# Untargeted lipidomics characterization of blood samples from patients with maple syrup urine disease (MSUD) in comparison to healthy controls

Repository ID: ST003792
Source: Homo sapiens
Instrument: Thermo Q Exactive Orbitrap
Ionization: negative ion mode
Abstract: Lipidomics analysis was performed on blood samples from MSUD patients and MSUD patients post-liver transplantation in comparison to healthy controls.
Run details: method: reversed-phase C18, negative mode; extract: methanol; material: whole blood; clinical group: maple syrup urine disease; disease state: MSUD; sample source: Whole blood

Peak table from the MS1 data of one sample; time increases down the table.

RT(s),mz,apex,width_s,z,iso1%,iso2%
107,1308.4027,1.2e4,8,-,-,-
107,202.1078,9.0e3,2,-,-,-
107,543.3176,7.6e3,5,-,-,-
107,595.2892,1.3e5,3,1,28,-
107,463.1661,6.8e4,3,1,21,30
107,441.2527,4.9e4,4,1,22,-
107,677.1917,3.7e4,12,-,-,-
107,489.3588,3.7e4,3,-,-,-
107,673.2274,2.1e4,9,-,-,-
107,623.6693,1.6e4,8,-,-,-
107,449.1503,1.6e4,2,-,-,-
107,512.2351,1.6e4,2,-,-,-
107,494.2887,1.0e4,4,-,-,-
107,1250.3493,1.0e4,5,-,-,-
107,447.1345,8.9e3,6,-,-,-
107,249.1859,1.3e5,3,1,18,-
107,485.2790,2.3e4,5,-,-,-
107,396.2520,1.4e4,4,-,-,-
108,277.2172,7.8e4,5,1,18,-
108,429.3335,4.2e4,4,-,-,-
108,480.3330,2.6e4,2,-,-,-
108,563.2183,2.5e4,2,-,-,-
108,237.9163,1.2e4,51,-,-,-
108,457.3538,1.2e4,3,-,-,-
108,570.2839,1.6e5,3,-,-,-
108,529.3049,1.8e4,6,-,-,-
108,429.3009,1.4e4,2,-,-,-
108,292.2034,1.3e4,12,-,-,-
108,504.3097,1.1e4,3,-,-,-
108,139.0751,8.6e3,10,-,-,-
108,183.1381,7.6e3,4,-,-,-
108,285.2437,7.2e3,6,-,-,-
109,505.2125,1.6e4,2,-,-,-
109,355.2855,1.4e4,16,-,-,-
109,542.2475,1.1e4,4,-,-,-
109,283.2478,6.3e3,4,-,-,-
109,460.2448,7.0e4,4,-,-,-
109,993.4109,2.9e4,3,1,55,-
109,481.2359,1.8e4,4,-,-,-
109,461.3275,1.6e4,24,-,-,-
109,664.3835,1.5e4,2,-,-,-
109,464.3461,1.4e4,16,-,-,-
109,221.1211,1.4e4,22,-,-,-
109,134.8636,9.1e3,3,-,-,-
109,261.1344,6.9e3,5,-,-,-
110,337.1844,5.0e4,10,-,-,-
110,476.2189,2.0e4,4,-,-,-
110,389.2709,1.8e4,10,-,-,-
110,635.3804,1.7e4,3,-,-,-
110,925.4620,1.3e4,2,-,-,-
110,505.3534,1.2e4,4,-,-,-
110,331.1399,9.1e3,6,-,-,-
110,433.2359,1.6e5,5,1,21,-
110,457.2361,9.0e4,4,1,26,-
110,323.1897,2.5e4,6,-,-,-
110,507.3688,1.5e4,15,-,-,-
111,546.2838,8.0e4,3,1,28,-
111,452.2781,7.7e4,3,-,-,-
111,421.2266,5.7e4,4,1,22,-
111,694.3576,4.7e4,3,1,41,-
111,594.3415,3.5e4,3,-,-,-
111,557.3328,2.3e4,8,-,-,-
111,270.2156,2.1e4,44,-,-,-
111,345.2800,2.1e4,3,-,-,-
111,345.2437,1.3e4,3,-,-,-
111,383.2803,1.2e4,7,-,-,-
111,323.2592,4.8e4,3,-,-,-
111,523.3645,3.9e4,5,-,-,-
111,583.1870,2.5e4,3,-,-,-
111,512.2992,2.3e4,3,-,-,-
111,608.3188,2.0e4,3,-,-,-
111,531.2729,1.7e4,5,-,-,-
111,285.1343,8.9e3,6,-,-,-
112,507.2725,4.5e4,3,-,-,-
112,502.2939,8.5e3,3,-,-,-
112,321.2435,3.4e4,4,-,-,-
112,338.1879,1.4e4,10,-,-,-
112,255.1237,1.0e4,14,-,-,-
112,299.2505,8.1e3,3,-,-,-
112,131.0812,8.0e3,3,-,-,-
113,576.3307,1.5e5,5,1,31,-
113,608.3571,4.7e4,3,-,-,-
113,456.3331,3.7e4,3,-,-,-
113,367.2156,2.3e4,5,-,-,-
113,390.2947,1.8e4,78,-,-,-
113,299.2228,1.7e4,26,-,-,-
113,389.1801,1.3e4,6,-,-,-
113,720.3731,1.2e4,4,-,-,-
113,163.0754,1.0e4,60,-,-,-
113,317.1605,9.3e3,6,-,-,-
113,201.1489,8.0e3,8,-,-,-
113,407.1873,1.1e5,4,1,20,-
113,424.2471,1.1e5,3,-,-,-
113,147.7900,7.1e4,4,-,-,-
113,183.0118,6.2e4,4,-,-,-
113,611.0367,4.5e4,3,-,-,-
113,441.3583,2.7e4,2,-,-,-
113,467.1957,2.6e4,4,-,-,-
113,423.1617,2.5e4,4,-,-,-
113,572.3361,2.3e4,3,-,-,-
113,342.2647,1.4e4,2,-,-,-
113,146.8739,1.3e4,3,-,-,-
113,415.2700,1.3e4,15,-,-,-
113,651.3755,1.2e4,5,-,-,-
113,165.1022,1.0e4,11,-,-,-
113,253.1445,9.3e3,3,-,-,-
113,482.7561,8.4e3,3,-,-,-
113,243.1964,7.7e3,4,-,-,-
114,474.2625,7.7e4,5,1,26,-
114,621.3047,5.1e4,2,-,-,-
114,313.2385,4.5e4,4,-,-,-
114,250.1446,4.3e4,4,-,-,-
114,410.1617,4.1e4,4,-,-,-
114,200.8581,2.4e4,11,-,-,-
114,365.2697,1.3e4,3,-,-,-
114,128.0339,8.6e3,8,-,-,-
114,283.2479,8.5e3,4,-,-,-
114,255.1601,8.1e3,6,-,-,-
114,213.1854,1.7e5,54,1,18,-
114,300.2624,2.5e4,11,-,-,-
114,552.2962,2.3e4,2,-,-,-
114,483.2515,1.7e4,3,-,-,-
114,706.4287,1.4e4,3,-,-,-
114,610.2901,1.2e4,4,-,-,-
115,496.2681,2.0e5,2,1,22,-
115,571.2888,2.0e5,2,-,-,-
115,452.2783,1.3e5,3,1,27,-
115,483.3691,3.7e4,4,-,-,-
115,305.2156,3.5e4,7,-,-,-
115,347.2593,1.8e4,3,-,-,-
115,161.9125,1.2e4,23,-,-,-
115,399.2751,8.3e3,5,-,-,-
115,226.1214,8.0e3,4,-,-,-
115,624.3157,6.2e4,3,1,27,-
115,566.3098,4.0e4,3,-,-,-
115,411.2417,1.2e4,3,-,-,-
115,332.6756,1.2e4,4,-,-,-
115,341.1089,1.0e4,9,-,-,-
115,239.1649,7.8e3,6,-,-,-
116,462.2607,3.5e4,4,1,26,-
116,255.2217,1.5e4,36,-,-,-
116,182.1176,9.7e3,3,-,-,-
116,521.3483,3.9e4,3,1,39,-
116,437.3271,2.8e4,5,-,-,-
116,713.3525,2.4e4,2,-,-,-
116,538.3151,2.0e4,3,-,-,-
116,734.3886,1.2e4,4,-,-,-
116,650.3673,1.1e4,3,-,-,-
116,634.3345,1.1e4,3,-,-,-
117,570.3413,1.4e5,3,1,36,10
117,459.2516,3.9e4,3,-,-,-
117,471.3480,3.7e4,2,-,-,-
117,720.4460,2.1e4,4,-,-,-
117,475.3429,1.3e4,3,-,-,-
117,297.1348,1.2e4,7,-,-,-
117,287.1501,1.1e4,9,-,-,-
117,299.2503,9.8e3,3,-,-,-
117,638.3314,1.5e5,3,1,32,-
117,362.2374,1.5e4,2,-,-,-
117,328.2364,1.3e4,17,-,-,-
117,503.7584,1.1e4,4,-,-,-
118,572.2993,1.0e5,3,1,33,-
118,465.3585,8.9e4,8,1,30,-
118,515.6807,7.4e4,2,2,46,-
118,403.1949,6.7e4,6,1,26,-
118,412.2857,3.2e4,2,-,-,-
118,597.2818,2.1e4,12,-,-,-
118,450.2627,2.0e5,2,1,25,-
118,392.2575,2.9e4,7,-,-,-
118,332.1738,1.9e4,6,-,-,-
118,904.5560,1.5e4,8,-,-,-
118,482.7561,1.1e4,3,-,-,-
118,249.1495,1.1e4,3,-,-,-
119,597.3046,1.2e5,3,1,25,-
119,438.3588,5.1e4,3,-,-,-
119,751.4340,3.6e4,2,-,-,-
119,584.2036,3.4e4,2,-,-,-
119,483.2732,3.3e4,2,-,-,-
119,941.4566,1.5e4,2,-,-,-
119,544.2651,1.2e4,4,-,-,-
119,277.1444,9.7e3,6,-,-,-
119,240.0587,9.6e3,6,-,-,-
119,337.2056,1.2e5,4,1,17,-
119,422.3277,6.0e4,3,1,31,-
119,429.2858,5.8e4,8,1,30,-
119,506.3482,4.1e4,3,-,-,-
119,281.2402,2.9e4,6,-,-,-
119,564.3520,2.1e4,4,-,-,-
119,762.4198,2.0e4,2,-,-,-
119,592.3257,1.4e4,2,-,-,-
119,407.2654,1.0e4,6,-,-,-
119,401.3023,9.6e3,15,-,-,-
120,525.3795,1.1e5,8,1,38,-
120,307.1945,6.5e4,5,-,-,-
120,449.3271,2.3e4,8,-,-,-
121,517.3897,5.7e4,4,1,29,-
121,478.2940,5.6e4,4,-,-,-
121,429.2041,3.5e4,3,-,-,-
121,285.2436,2.5e4,6,-,-,-
121,652.3467,1.5e4,4,-,-,-
121,415.2631,8.8e4,3,-,-,-
121,393.3011,2.7e4,4,-,-,-
121,483.3691,2.6e4,4,-,-,-
121,437.1767,1.8e4,4,-,-,-
121,301.1657,1.4e4,13,-,-,-
121,181.0861,1.1e4,75,-,-,-
121,203.0554,1.0e4,4,-,-,-
122,435.2515,1.3e5,5,-,-,-
122,381.2316,1.2e5,3,-,-,-
122,421.2030,8.2e4,4,1,25,-
122,136.0574,7.2e4,4,-,-,-
122,358.2422,6.7e4,5,1,23,-
122,528.3090,6.6e4,2,-,-,-
122,183.0118,5.1e4,4,-,-,-
122,535.3999,4.0e4,12,1,47,-
122,594.3416,3.7e4,2,-,-,-
122,325.2748,3.5e4,4,-,-,-
122,373.0451,3.5e4,2,-,-,-
122,589.2846,3.4e4,12,2,68,-
122,588.3294,3.1e4,4,-,-,-
122,424.1772,2.9e4,4,1,41,-
122,323.2592,2.5e4,4,-,-,-
122,684.3497,2.5e4,4,-,-,-
122,243.1599,1.8e4,13,-,-,-
122,601.2847,1.8e4,5,-,-,-
122,214.1525,1.4e4,26,-,-,-
122,135.2975,1.4e4,2,-,-,-
122,225.0247,1.3e4,16,-,-,-
122,253.1444,1.3e4,9,-,-,-
122,195.1383,1.0e4,36,-,-,-
122,564.3306,2.1e5,3,1,30,-
122,660.3497,1.6e5,3,1,34,-
122,149.0083,1.1e5,5,-,-,-
122,1097.6783,7.2e4,2,-,-,-
122,858.5327,7.2e4,2,-,-,-
122,509.2885,6.0e4,3,-,-,-
122,650.4040,5.2e4,3,-,-,-
122,613.0327,4.1e4,2,-,-,-
122,580.3261,4.1e4,3,1,52,-
122,554.3015,3.3e4,2,-,-,-
122,369.3009,3.3e4,9,-,-,-
122,606.2813,3.2e4,3,-,-,-
122,329.2486,3.1e4,8,-,-,-
122,582.7956,3.0e4,6,-,-,-
122,608.3566,2.7e4,6,-,-,-
122,720.3575,2.5e4,4,-,-,-
122,603.2996,1.7e4,8,-,-,-
122,433.2362,1.5e4,3,-,-,-
122,239.1286,1.3e4,36,-,-,-
122,371.2439,1.1e4,6,-,-,-
122,150.0078,9.9e3,2,-,-,-
122,455.3377,9.1e3,6,-,-,-
123,666.3629,8.2e4,3,1,39,-
123,425.2579,6.6e4,3,1,24,-
123,438.2622,5.8e4,3,-,-,-
123,593.2871,2.9e4,4,2,68,-
123,548.2989,2.8e4,3,-,-,-
123,925.4612,2.8e4,3,-,-,-
123,509.3847,2.3e4,13,-,-,-
123,166.0393,2.0e4,3,-,-,-
123,594.7964,2.0e4,6,-,-,-
123,467.3374,1.5e4,4,-,-,-
123,243.0872,1.4e4,3,-,-,-
123,533.3846,1.3e4,15,-,-,-
123,598.2884,1.2e4,11,-,-,-
124,515.3739,3.9e4,5,-,-,-
124,469.2836,3.2e4,3,-,-,-
124,436.2549,2.9e4,5,-,-,-
124,1019.6109,2.8e4,3,-,-,-
124,367.2313,2.7e4,11,-,-,-
124,510.2826,2.7e4,2,-,-,-
124,1109.6078,2.6e4,6,1,66,57
124,581.2872,1.4e5,4,2,68,-
124,313.2385,5.8e4,5,-,-,-
124,1135.6232,4.6e4,5,1,77,-
124,590.2918,2.7e4,11,-,-,-
124,507.2721,2.2e4,2,-,-,-
124,618.7977,2.1e4,2,-,-,-
124,1163.5809,2.0e4,4,-,-,-
124,513.3099,1.8e4,2,-,-,-
124,325.2166,1.8e4,2,-,-,-
124,416.3101,1.7e4,57,-,-,-
124,411.3116,1.5e4,2,-,-,-
124,315.1451,9.7e3,12,-,-,-
124,558.2815,5.8e4,3,-,-,-
124,653.3006,1.6e4,4,-,-,-
124,331.1761,1.1e4,5,-,-,-
125,1133.6096,3.4e4,3,1,54,-
125,485.3849,3.0e4,4,-,-,-
125,277.1658,2.0e4,2,-,-,-
125,953.4930,1.9e4,2,-,-,-
125,255.2465,1.8e4,5,-,-,-
125,141.0179,1.4e4,35,-,-,-
125,628.3619,1.8e5,3,1,32,-
125,305.2484,1.2e5,4,1,18,-
125,528.2728,5.4e4,2,-,-,-
125,566.3465,5.4e4,3,-,-,-
125,508.3635,5.0e4,2,-,-,-
125,441.2789,5.0e4,3,-,-,-
125,299.2016,4.0e4,6,-,-,-
125,523.0208,2.0e4,2,-,-,-
125,753.4794,1.7e4,3,-,-,-
125,450.3590,1.7e4,2,-,-,-
125,405.3011,1.7e4,9,-,-,-
125,465.3223,1.6e4,3,-,-,-
125,597.7833,1.6e4,10,-,-,-
125,160.9727,1.6e4,31,-,-,-
125,1137.6271,1.2e4,5,-,-,-
126,205.1590,2.2e5,4,1,14,-
126,398.3274,1.1e5,3,1,31,-
126,239.2013,8.2e4,8,-,-,-
126,383.2203,6.5e4,3,-,-,-
126,339.2901,4.5e4,7,-,-,-
126,453.3588,3.6e4,4,-,-,-
126,174.2014,3.4e4,3,-,-,-
126,680.3784,3.3e4,3,-,-,-
126,384.2577,3.3e4,5,-,-,-
126,451.3431,2.9e4,7,-,-,-
126,315.2538,2.4e4,8,-,-,-
126,202.1076,1.9e4,2,-,-,-
126,648.3524,1.7e4,4,-,-,-
126,343.2125,1.5e4,6,-,-,-
127,309.2048,2.1e5,3,1,19,-
127,415.3218,1.3e5,3,-,-,-
127,414.3588,8.9e4,3,-,-,-
127,722.5341,6.5e4,1,-,-,-
127,391.2856,6.3e4,3,1,33,-
127,351.2209,5.0e4,3,-,-,-
127,595.3031,4.0e4,6,-,-,-
127,669.2961,4.0e4,4,-,-,-
127,582.2944,3.7e4,6,-,-,-
127,354.3376,3.3e4,2,-,-,-
127,255.2190,3.1e4,26,-,-,-
127,406.6110,2.3e4,2,-,-,-
127,158.1175,2.0e4,6,-,-,-
127,138.0182,1.7e4,11,-,-,-
127,307.2644,1.6e4,23,-,-,-
127,337.2365,1.6e4,3,-,-,-
127,159.9777,1.5e4,32,-,-,-
127,353.3062,1.5e4,4,-,-,-
127,255.1238,1.3e4,7,-,-,-
127,275.1138,1.2e4,9,-,-,-
127,138.0546,1.1e4,4,-,-,-
127,463.3431,5.9e4,7,-,-,-
127,489.3584,4.6e4,10,-,-,-
127,443.3166,4.5e4,6,-,-,-
127,393.2410,3.8e4,2,-,-,-
127,395.2569,2.9e4,2,-,-,-
127,464.2780,1.9e4,5,-,-,-
127,197.0810,1.6e4,7,-,-,-
128,359.2203,1.0e5,3,1,23,-
128,450.2626,8.5e4,3,-,-,-
128,511.4000,4.2e4,5,-,-,-
128,431.2264,4.1e4,5,-,-,-
128,213.4993,3.9e4,3,-,-,-
128,535.3044,2.7e4,2,-,-,-
128,461.3278,1.8e4,2,-,-,-
128,431.3014,1.7e4,5,-,-,-
128,607.5129,1.7e4,2,-,-,-
128,130.0576,1.2e4,4,-,-,-
128,321.2105,1.2e5,3,1,20,-
128,585.3632,6.3e4,8,1,43,-
128,431.3166,4.1e4,5,-,-,-
128,457.3647,3.7e4,5,-,-,-
128,629.0035,3.1e4,3,-,-,-
128,1091.5593,2.8e4,3,-,-,-
128,568.9805,2.6e4,2,-,-,-
128,682.3575,1.8e4,2,-,-,-
129,530.3242,4.5e4,2,-,-,-
129,622.3722,4.2e4,3,-,-,-
129,740.4369,2.0e4,2,-,-,-
129,595.8032,1.5e4,5,-,-,-
129,353.2156,1.4e5,4,1,18,-
129,772.5500,7.0e4,2,-,-,-
129,241.1805,4.1e4,20,-,-,-
129,648.3874,2.9e4,3,-,-,-
129,229.1078,2.6e4,18,-,-,-
129,185.1108,2.4e4,13,-,-,-
129,469.0288,2.2e4,13,-,-,-
129,522.2384,2.0e4,10,-,-,-
129,191.9827,1.6e4,3,-,-,-
129,161.0808,1.5e4,14,-,-,-
129,201.1489,1.4e4,6,-,-,-
129,444.3198,1.3e4,4,-,-,-
130,556.3263,1.7e5,2,-,-,-
130,530.3015,1.4e5,3,1,23,30
130,652.3237,1.0e5,2,-,-,-
130,265.2171,9.8e4,3,-,-,-
130,584.3559,9.7e4,2,-,-,-
130,696.3564,9.4e4,2,1,43,-
130,409.2359,8.4e4,2,-,-,-
130,557.3203,7.5e4,3,-,-,-
130,138.5873,7.3e4,2,-,-,-
130,203.0917,7.3e4,9,-,-,-
130,1131.6805,7.2e4,2,-,-,-
130,1109.4940,7.1e4,2,-,-,-
130,395.2466,4.0e4,3,-,-,-
130,638.3289,3.9e4,4,-,-,-
130,173.0808,3.6e4,19,-,-,-
130,712.3356,3.3e4,2,-,-,-
